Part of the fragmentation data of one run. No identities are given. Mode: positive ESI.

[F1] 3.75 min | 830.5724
       mz    I(rel)
  770.547       100
  472.261        87
  830.569        86
  338.199        28
  752.535        24
  341.306        23
  678.502        22
  696.500        17
  412.229        11
  454.259         7
  323.225         6
  696.523         6
  430.234         6
  651.507         5
  184.074         5
  187.990         4

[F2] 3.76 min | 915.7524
       mz    I(rel)
  557.443       100
  378.290        44
  736.600        30

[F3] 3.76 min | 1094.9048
       mz    I(rel)
  557.445       100
  736.596        33
  378.291        22
  915.758         7

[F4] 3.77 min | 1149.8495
       mz    I(rel)
  791.546       100
  755.569        16
 1149.860        10

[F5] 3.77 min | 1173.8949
       mz    I(rel)
  815.591       100
  457.283        23
  755.571        20
 1173.905         5

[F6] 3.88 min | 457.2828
       mz    I(rel)
  323.226       100
  457.283        96
  341.233        17
  397.261        12

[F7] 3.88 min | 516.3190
       mz    I(rel)
  457.279       100
  323.224        82
  341.238        19
  458.280        16
  397.262        12
  324.237         7
  475.287         6

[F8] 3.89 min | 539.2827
       mz    I(rel)
  479.264       100
  405.228        22
  539.288        21
  213.006         6
  371.055         4
   59.062         4

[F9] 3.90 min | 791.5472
       mz    I(rel)
  791.547       100
  755.565        15
  681.535        14
  663.523        13
  323.224        12
  415.268         8
  184.071         5
  755.585         5
  397.261         5
  433.034         4
  341.235         4
  239.001         4
  433.250         4
  433.238         2
  597.450         2
  718.502         2
  341.308         1
  597.434         1
  681.495         1
  195.034         1
  489.295         1
  323.271         1

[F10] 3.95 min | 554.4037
       mz    I(rel)
  403.305       100
  385.293        96
   59.063        93
  537.376        87
  195.036        59
  371.102        53
  355.069        33
  196.038        16
  281.050        16
  223.065        13
  129.056        13
  239.237        10
  266.997        10
  147.066         9
  494.237         8
   60.067         8
  519.367         7
  207.033         5
  116.968         5
  367.282         4

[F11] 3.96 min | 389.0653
       mz    I(rel)
  195.036       100
  116.969        28
  371.054        19
  389.063         8
  134.979         4

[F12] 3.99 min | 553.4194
       mz    I(rel)
  553.418       100
  195.036        29
   59.063        19
  116.968         4
  433.234         3
  457.283         2
  493.189         2
  323.225         2
  517.461         2
  217.020         1
  489.456         1

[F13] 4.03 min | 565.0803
       mz    I(rel)
  371.053       100
  195.036        29
  329.006        12
  565.081         9
  310.998         4

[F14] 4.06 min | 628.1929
       mz    I(rel)
  371.101       100
  355.069        91
  628.193        55
  445.122        29
  223.063        24
  281.051        23
  266.999        16
  341.017        16
  429.089        14
  297.085         8
  593.164         6
  207.031         6
  611.296         6
  611.169         6

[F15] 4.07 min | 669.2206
       mz    I(rel)
  669.218       100
   59.063        23
  636.013         2
  390.978         2
  607.255         2
  548.951         2
  565.248         1
  471.257         1
  217.020         1
  618.011         1
  611.422         1
  607.071         1
  524.973         1

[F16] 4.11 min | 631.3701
       mz    I(rel)
  631.371       100
  358.068        36
  356.073        25
  372.097        23
   59.062        22
  357.064        21
  195.036        20
  253.090        13
  343.023        12
  432.079        11
  374.098        11
  437.309        10
  373.083         9
  223.062         9
  371.101         8
  373.107         7
  614.303         7
  267.008         6
  374.118         6
  207.038         6
  448.129         6
  225.060         4

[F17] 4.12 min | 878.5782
       mz    I(rel)
  878.573       100
  527.298        23
  749.421        22
  693.369        14
  731.419        14
  471.241        11
  637.294         9
  415.177         9
  581.243         8
  619.301         6
  563.220         5
  805.498         5
  637.334         3
  675.367         3
  583.349         3
  675.352         2
  787.479         2
  639.410         2
  583.363         2
  816.549         2
  731.385         2
  875.753         1

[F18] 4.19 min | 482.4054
       mz    I(rel)
  482.402       100
  283.174        59
  465.375        31
  423.316        19
  133.084        15
  177.112        11
   89.060         9
  441.293         6
  423.293         6
  341.228         4
  283.047         4
  195.124         3
  441.335         3
  422.366         3
  239.154         3
  447.120         3
  397.265         2
  383.327         2

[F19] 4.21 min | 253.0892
       mz    I(rel)
  195.036       100
  116.968        74
   59.063        35
  253.088         9
  134.978         7

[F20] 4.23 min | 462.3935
       mz    I(rel)
  444.382       100
  462.391        69
  429.090        56
  445.371        41
  401.368        32
  341.012        31
  399.362        30
  341.036        18
  445.122        17
  445.244        17
  203.102        16
  445.333        13
  403.355        13
  165.098        10
  427.346        10
  381.347         9
  325.056         9
  177.094         8
  137.062         7
  205.133         7
  185.127         6
  166.093         6

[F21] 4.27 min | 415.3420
       mz    I(rel)
  415.348       100
  256.962        42
  119.088        38
  221.096        26
  341.311        19
  232.981        16
  131.077        12
   59.059         5
  149.134         4

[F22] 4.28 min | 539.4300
       mz    I(rel)
  539.425       100
  479.267        56
   59.064        21
  405.241        11
  521.438         6
  195.039         3
  479.294         2

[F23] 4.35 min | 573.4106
       mz    I(rel)
  573.411       100
   59.062        17
  513.314         8
  195.034         6
  411.044         4
  515.259         4
  161.132         3
  323.235         3
  513.212         2
  119.086         1
  133.106         1
  513.261         1
  237.083         1
  538.410         1
  469.232         1
  426.333         1
  425.210         1
  116.965         1
  343.017         1
  556.434         1
  555.479         1
  532.178         1

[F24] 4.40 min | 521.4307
       mz    I(rel)
  521.430       100
   59.063        19
  195.037        14
  503.362         7
  463.381         5
  459.311         4
  327.221         3

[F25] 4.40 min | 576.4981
       mz    I(rel)
  559.471       100
  576.494        52
  279.232        31
  541.458        16
  523.453         5

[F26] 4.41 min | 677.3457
       mz    I(rel)
  677.341       100
  617.191        39
   59.067        22
  579.528        17
  437.321        17
  184.075        13
  617.402        12
  619.398         9
  617.287         7
  262.979         3
  553.183         2
  465.207         2

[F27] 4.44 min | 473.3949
       mz    I(rel)
   59.063       100
  473.393        83
  195.036        16
  237.082        12
  279.097         8
  116.967         6

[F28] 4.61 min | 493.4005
       mz    I(rel)
  223.051       100
  493.395        57
   59.063        51
  159.079        22
  241.063        21
  287.022        18
  305.034        16
  205.045        15
  364.172        10
  147.116        10
  239.002         9
  279.119         9
  437.122         8
  211.047         7
  225.065         6
  141.008         6
  175.032         6
  476.277         6
  195.027         6
  131.083         6
  335.182         5
  440.280         5

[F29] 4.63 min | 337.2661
       mz    I(rel)
  279.093       100
   59.064        26
  277.024        19
  201.044        17
  195.039        11
  173.056         5

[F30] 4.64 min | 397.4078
       mz    I(rel)
   59.063       100
  338.344        35
   60.065        14
  321.318         7

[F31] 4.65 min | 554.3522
       mz    I(rel)
  217.018       100
  554.349        19
  371.101         8
  360.322         8
  355.067         7
  266.995         4

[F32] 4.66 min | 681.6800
       mz    I(rel)
  344.351       100
  681.677        21
  664.464         8

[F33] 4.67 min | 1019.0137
       mz    I(rel)
  344.353       100
  681.695        51
  681.672        37
 1019.019        27

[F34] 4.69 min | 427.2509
       mz    I(rel)
  427.252       100
  179.000        25
  164.986        11
  247.065        10
  194.997         6
  180.980         5
  261.084         4
  263.059         3
  265.074         2
  329.140         2
  345.162         1

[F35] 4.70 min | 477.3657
       mz    I(rel)
   59.063       100
  477.368        96
  436.309         9
  409.324         9
  195.042         8
  417.191         7
  376.294         6
  415.336         6
  195.031         5

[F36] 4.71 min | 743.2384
       mz    I(rel)
  743.236       100
   59.064        13
  681.211         7
  549.406         3

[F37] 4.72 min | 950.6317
       mz    I(rel)
  950.635       100
  259.169        25
  821.483        11
  709.358        11
  765.419        10
  803.474         8
  859.540         7
  915.598         6
  747.410         5
  691.346         5
  599.360         4
  543.292         4
  897.590         4
  841.525         3
  877.546         2
  471.235         1
  527.295         1
  655.424         1
  415.174         1

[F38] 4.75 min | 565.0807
       mz    I(rel)
  509.187       100
  371.055        80
  195.037        27
  453.123        23
  279.119        21
  223.054        19
  413.328        15
  329.010        12
  335.180        12
  397.065         9
  431.331         8
  294.998         6
  297.127         5
  565.078         4
  310.993         4
  353.039         4

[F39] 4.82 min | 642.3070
       mz    I(rel)
  625.322       100
  569.261        12
  513.198        11
  512.192        11
  624.329         8
  568.265         4

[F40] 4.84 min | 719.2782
       mz    I(rel)
  719.274       100
  184.075        14
  659.248         3
  701.564         2
  367.100         1
  471.106         1
  717.281         1

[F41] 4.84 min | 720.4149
       mz    I(rel)
  720.415       100
  100.113        10
  621.318         7
  184.075         5
   83.088         1
  660.255         1
   55.059         1
  509.188         1
  367.099         1
  565.232         1
  718.075         1

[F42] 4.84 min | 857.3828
       mz    I(rel)
  237.083       100
  857.380        38
  195.038        22
  719.295         6

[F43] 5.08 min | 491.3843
       mz    I(rel)
  491.387       100
   59.062        57
  456.360        54
  474.364        27
  117.039        24
  489.803        10
  431.262         9
  379.158         7
  118.039         5
  100.112         3
  116.969         2
  431.176         2

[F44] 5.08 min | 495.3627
       mz    I(rel)
  495.363       100
  419.352        99
  153.054        20
  391.003         7
  125.061         7
  265.182         5

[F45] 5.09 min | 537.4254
       mz    I(rel)
  537.425       100
  504.121        48
   59.063        35
  281.046        22
  282.050        17
  520.143        10
  312.928         8
  147.070         7
  195.039         2

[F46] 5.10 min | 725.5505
       mz    I(rel)
  725.559       100
  184.073        34
  643.289        10
  684.233         3
  707.550         2

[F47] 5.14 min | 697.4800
       mz    I(rel)
  638.450       100
  514.459        60

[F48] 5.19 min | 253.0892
       mz    I(rel)
  195.037       100
  116.968        71
   59.063        48
  253.090        13
  134.979         6

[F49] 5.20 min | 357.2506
       mz    I(rel)
  357.249       100
  348.245        45
  162.946        34
  236.240        19
  284.270        17
  264.269        10
  184.073        10
  240.027         9
  136.931         8
  104.108         5
  262.251         4
  118.926         4
  294.212         4
  239.142         3
  118.917         3
  256.265         3
   86.100         2
  222.037         2

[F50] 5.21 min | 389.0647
       mz    I(rel)
  195.036       100
  116.968        29
  371.055        20
  389.064         5
  134.979         4

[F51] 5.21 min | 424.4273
       mz    I(rel)
   59.062       100
  424.426       100
  239.151         6
  149.022         5

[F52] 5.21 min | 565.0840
       mz    I(rel)
  371.054       100
  195.036        31
  329.008        15
  268.949         6
  353.046         5
  310.995         5

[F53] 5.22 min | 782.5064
       mz    I(rel)
  697.521       100
  638.452        30
  184.071        28
  514.458        14
  617.403         8
  599.471         5

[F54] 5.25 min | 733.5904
       mz    I(rel)
  675.542       100
  184.073        39
  733.589        30

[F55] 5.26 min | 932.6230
       mz    I(rel)
  259.169       100
  932.625        86
  915.599        84
  859.533        36
  897.584        34
  803.470        15
  841.521        13
  785.452         5

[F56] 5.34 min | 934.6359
       mz    I(rel)
  934.640       100
  749.427        33
  693.364        21
  527.301        17
  637.301        15
  731.415        14
  805.489        11
  471.238        10
  581.239        10
  675.353         9
  415.176         8
  619.290         5
  563.228         5
  861.549         4
  583.361         4
  639.426         4
  787.476         4
  843.539         2
  899.606         2
  917.616         1

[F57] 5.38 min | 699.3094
       mz    I(rel)
  697.513       100
  184.072        83
  638.471        57
  514.458        41
  664.453        28
  516.483        25
  675.550        21
  195.036        19
  682.385        14
  640.462        11
  697.547         7

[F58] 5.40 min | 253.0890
       mz    I(rel)
  195.037       100
  116.969        67
   59.063        38
  253.090        11
  134.979         6

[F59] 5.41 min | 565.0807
       mz    I(rel)
  371.055       100
  195.036        24
  329.010        14
  565.078        10
  353.042         5
  310.997         4

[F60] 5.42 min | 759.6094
       mz    I(rel)
  701.558       100
  184.073        30

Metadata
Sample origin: Homo sapiens
Study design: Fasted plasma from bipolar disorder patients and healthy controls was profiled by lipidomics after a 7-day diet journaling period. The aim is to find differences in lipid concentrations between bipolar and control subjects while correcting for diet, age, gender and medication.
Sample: clinical group: bipolar disorder (type I); method: positive mode QTOF; material: fasted plasma
Project: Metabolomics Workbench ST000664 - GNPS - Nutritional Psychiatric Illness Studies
